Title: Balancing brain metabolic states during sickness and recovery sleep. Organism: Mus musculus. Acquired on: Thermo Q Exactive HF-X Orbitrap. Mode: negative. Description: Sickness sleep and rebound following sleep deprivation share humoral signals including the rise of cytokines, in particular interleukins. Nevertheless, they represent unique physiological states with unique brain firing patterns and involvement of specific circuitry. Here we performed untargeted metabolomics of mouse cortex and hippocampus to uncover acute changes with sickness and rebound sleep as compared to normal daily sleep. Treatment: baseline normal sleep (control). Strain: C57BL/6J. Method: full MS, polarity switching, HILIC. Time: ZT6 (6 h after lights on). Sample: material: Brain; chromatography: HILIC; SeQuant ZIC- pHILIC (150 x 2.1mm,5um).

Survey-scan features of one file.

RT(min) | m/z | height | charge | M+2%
2.61 | 76.9879 | 9.3e5 | - | -
2.61 | 68.0141 | 7.0e5 | - | -
2.61 | 173.0831 | 6.0e5 | - | -
2.61 | 67.0301 | 3.6e5 | - | -
2.61 | 69.0094 | 3.5e5 | - | -
2.61 | 141.0111 | 1.5e5 | - | -
2.63 | 253.2171 | 3.8e5 | 1 | -
2.65 | 166.9935 | 1.3e6 | - | -
2.67 | 120.0565 | 2.4e6 | - | -
2.67 | 145.0518 | 2.4e6 | - | -
2.67 | 133.0518 | 2.1e6 | - | -
2.67 | 147.0675 | 1.5e6 | - | -
2.67 | 159.0675 | 1.0e6 | - | -
2.67 | 134.0358 | 9.8e5 | - | -
2.67 | 115.9205 | 8.1e5 | - | -
2.67 | 122.0358 | 7.3e5 | - | -
2.67 | 135.0674 | 4.6e5 | - | -
2.67 | 161.0467 | 2.4e5 | - | -
2.67 | 100.9335 | 2.0e5 | - | -
2.69 | 130.9440 | 8.5e5 | - | -
2.69 | 115.0035 | 2.6e5 | - | -
2.69 | 166.0509 | 2.3e5 | - | -
2.73 | 81.0457 | 2.3e6 | - | -
2.73 | 111.0562 | 2.0e6 | - | -
2.73 | 68.0141 | 1.4e6 | - | -
2.73 | 97.0406 | 1.2e6 | - | -
2.73 | 76.9880 | 1.0e6 | - | -
2.73 | 86.0247 | 7.5e5 | - | -
2.73 | 67.0301 | 5.7e5 | - | -
2.73 | 66.0097 | 5.4e5 | - | -
2.73 | 94.0409 | 3.1e5 | - | -
2.73 | 93.0287 | 1.9e5 | - | -
2.74 | 137.9404 | 2.8e6 | - | -
2.74 | 147.0675 | 2.7e6 | 1 | -
2.74 | 118.0409 | 2.5e6 | 1 | -
2.74 | 136.0514 | 2.3e6 | - | -
2.74 | 157.0518 | 2.3e6 | - | -
2.74 | 150.0671 | 1.7e6 | - | -
2.74 | 110.0358 | 1.5e6 | - | -
2.74 | 144.0566 | 1.3e6 | - | -
2.74 | 177.0780 | 1.2e6 | - | -
2.74 | 108.0566 | 1.2e6 | - | -
2.74 | 146.0722 | 1.1e6 | - | -
2.74 | 175.0624 | 1.1e6 | - | -
2.74 | 161.0831 | 1.0e6 | - | -
2.74 | 134.0722 | 9.9e5 | - | -
2.74 | 188.0940 | 6.3e5 | - | -
2.74 | 187.0625 | 6.2e5 | - | -
2.74 | 133.0405 | 6.0e5 | - | -
2.74 | 183.0675 | 5.4e5 | - | -
2.74 | 165.0780 | 5.2e5 | - | -
2.74 | 160.0515 | 5.1e5 | - | -
2.74 | 158.0722 | 4.8e5 | - | -
2.74 | 239.1049 | 4.7e5 | - | -
2.74 | 156.0566 | 4.6e5 | - | -
2.74 | 228.0890 | 4.2e5 | - | -
2.74 | 100.0403 | 4.1e5 | - | -
2.74 | 191.0937 | 3.9e5 | - | -
2.74 | 140.0464 | 3.9e5 | - | -
2.74 | 203.0938 | 3.6e5 | - | -
2.74 | 243.0998 | 3.6e5 | - | -
2.74 | 92.0334 | 3.5e5 | - | -
2.74 | 174.0671 | 3.4e5 | - | -
2.74 | 169.0519 | 3.4e5 | - | -
2.74 | 179.0937 | 3.1e5 | - | -
2.74 | 123.0199 | 3.1e5 | - | -
2.74 | 166.0619 | 3.0e5 | - | -
2.74 | 155.0363 | 2.9e5 | - | -
2.74 | 119.0362 | 2.5e5 | - | -
2.74 | 172.0708 | 2.3e5 | - | -
2.74 | 84.0454 | 2.2e5 | - | -
2.74 | 176.0576 | 2.1e5 | - | -
2.74 | 93.0457 | 2.1e5 | - | -
2.74 | 137.0718 | 2.0e5 | - | -
2.74 | 139.0511 | 2.0e5 | - | -
2.74 | 149.0831 | 1.8e5 | - | -
2.74 | 197.0831 | 1.8e5 | - | -
2.74 | 129.0457 | 1.7e5 | - | -
2.74 | 116.0351 | 1.7e5 | - | -
2.74 | 149.0548 | 1.5e5 | - | -
2.74 | 231.0997 | 1.5e5 | - | -
2.74 | 141.0304 | 1.5e5 | - | -
2.74 | 153.0304 | 1.4e5 | - | -
2.74 | 217.0841 | 1.4e5 | - | -
2.74 | 205.0729 | 1.4e5 | - | -
2.76 | 234.0642 | 1.9e5 | - | -
2.78 | 265.1477 | 1.4e6 | 1 | -
2.78 | 117.9285 | 2.4e5 | - | -
2.78 | 207.0119 | 2.0e5 | - | -
2.78 | 98.9667 | 1.8e5 | - | -
2.78 | 111.0086 | 1.8e5 | - | -
2.78 | 497.1673 | 1.4e5 | - | -
2.80 | 248.0798 | 2.6e6 | 2 | -
2.80 | 116.9284 | 1.9e6 | - | -
2.80 | 84.0090 | 1.1e6 | - | -
2.80 | 241.0721 | 8.4e5 | - | -
2.80 | 297.1527 | 5.2e5 | 1 | -
2.80 | 106.0496 | 4.7e5 | - | -
2.80 | 339.1996 | 4.2e5 | - | -
2.80 | 72.9930 | 3.4e5 | - | -
2.80 | 275.1685 | 3.3e5 | - | -
2.80 | 309.1741 | 2.4e5 | - | -
2.80 | 102.0195 | 2.1e5 | - | -
2.80 | 312.1718 | 2.0e5 | - | -
2.80 | 109.9419 | 2.0e5 | - | -
2.80 | 307.1661 | 1.8e5 | - | -
2.80 | 155.0348 | 1.6e5 | - | -
2.80 | 242.1760 | 1.6e5 | - | -
2.82 | 69.0094 | 4.6e5 | - | -
2.82 | 155.0461 | 1.4e5 | - | -
2.82 | 168.0300 | 1.4e5 | - | -
2.84 | 224.0938 | 2.5e5 | - | -
2.86 | 154.0872 | 1.2e6 | - | -
2.86 | 114.9361 | 1.1e6 | - | -
2.86 | 279.1633 | 5.2e5 | - | -
2.86 | 201.0780 | 3.3e5 | - | -
2.86 | 293.1794 | 3.2e5 | - | -
2.86 | 230.1045 | 2.8e5 | - | -
2.86 | 266.1158 | 2.1e5 | - | -
2.86 | 141.9375 | 1.5e5 | - | -
2.88 | 92.0253 | 3.9e6 | - | -
2.88 | 163.0624 | 2.9e6 | - | -
2.88 | 186.0784 | 2.4e6 | 1 | -
2.88 | 147.0675 | 2.3e6 | - | -
2.88 | 138.0671 | 1.7e6 | - | -
2.88 | 112.9855 | 1.7e6 | - | -
2.88 | 104.0254 | 1.2e6 | - | -
2.88 | 213.0893 | 1.1e6 | - | -
2.88 | 173.0831 | 1.1e6 | 1 | -
2.88 | 198.0784 | 1.0e6 | - | -
2.88 | 311.1685 | 1.0e6 | - | -
2.88 | 162.0784 | 1.0e6 | - | -
2.88 | 325.1840 | 9.6e5 | 1 | -
2.88 | 200.0941 | 9.0e5 | - | -
2.88 | 123.0675 | 8.9e5 | - | -
2.88 | 189.0780 | 7.5e5 | - | -
2.88 | 93.0093 | 6.5e5 | - | -
2.88 | 66.0096 | 6.4e5 | - | -
2.88 | 184.0627 | 6.1e5 | - | -
2.88 | 216.0889 | 6.0e5 | - | -
2.88 | 212.0940 | 5.9e5 | - | -
2.88 | 190.0733 | 5.5e5 | - | -
2.88 | 202.0733 | 5.4e5 | - | -
2.88 | 65.9984 | 5.3e5 | - | -
2.88 | 239.1399 | 5.0e5 | - | -
2.88 | 135.0562 | 4.6e5 | - | -
2.88 | 116.9343 | 4.4e5 | - | -
2.88 | 211.0736 | 3.9e5 | - | -
2.88 | 188.0576 | 3.8e5 | - | -
2.88 | 201.0892 | 3.6e5 | - | -
2.88 | 126.0307 | 3.4e5 | - | -
2.88 | 199.0736 | 3.4e5 | - | -
2.88 | 152.0464 | 3.4e5 | - | -
2.88 | 237.0893 | 3.3e5 | - | -
2.88 | 187.0735 | 3.2e5 | - | -
2.88 | 176.0828 | 3.0e5 | - | -
2.88 | 94.0297 | 3.0e5 | - | -
2.88 | 252.1001 | 3.0e5 | - | -
2.88 | 150.0307 | 2.9e5 | - | -
2.88 | 260.1291 | 2.8e5 | - | -
2.88 | 98.0359 | 2.8e5 | - | -
2.88 | 143.0362 | 2.6e5 | - | -
2.88 | 215.1049 | 2.5e5 | - | -
2.88 | 241.5738 | 2.5e5 | - | -
2.88 | 159.0312 | 2.4e5 | - | -
2.88 | 94.0046 | 2.2e5 | - | -
2.88 | 223.0736 | 2.2e5 | - | -
2.88 | 117.0456 | 2.2e5 | - | -
2.88 | 249.0777 | 2.1e5 | - | -
2.88 | 240.1001 | 2.1e5 | - | -
2.88 | 254.1159 | 2.0e5 | - | -
2.88 | 125.0718 | 1.9e5 | - | -
2.88 | 214.1097 | 1.7e5 | - | -
2.88 | 242.1044 | 1.7e5 | - | -
2.88 | 126.0671 | 1.7e5 | - | -
2.88 | 247.0720 | 1.7e5 | - | -
2.88 | 264.1005 | 1.6e5 | - | -
2.88 | 178.0733 | 1.4e5 | - | -
2.88 | 178.0620 | 1.4e5 | - | -
2.88 | 120.0441 | 1.4e5 | - | -
2.88 | 238.0845 | 1.4e5 | - | -
2.88 | 330.1708 | 1.4e5 | - | -
2.88 | 100.9992 | 1.3e5 | - | -
2.89 | 121.0518 | 3.2e6 | 1 | -
2.89 | 93.0345 | 3.2e6 | - | -
2.89 | 105.0457 | 3.0e6 | - | -
2.89 | 130.0409 | 2.8e6 | 1 | 6
2.89 | 131.0361 | 2.7e6 | 1 | -
2.89 | 148.0515 | 1.9e6 | - | -
2.89 | 134.0358 | 1.8e6 | 1 | -
2.89 | 157.0518 | 1.7e6 | 1 | -
2.89 | 171.0675 | 1.7e6 | - | -
2.89 | 159.0675 | 1.7e6 | 1 | -
2.89 | 172.0627 | 1.6e6 | 1 | -
2.89 | 133.9916 | 1.5e6 | - | -
2.89 | 124.0514 | 1.5e6 | - | -
2.89 | 107.0249 | 1.2e6 | - | -
2.89 | 135.0675 | 1.2e6 | - | -
2.89 | 82.0298 | 1.1e6 | - | -
2.89 | 90.0097 | 1.1e6 | - | -
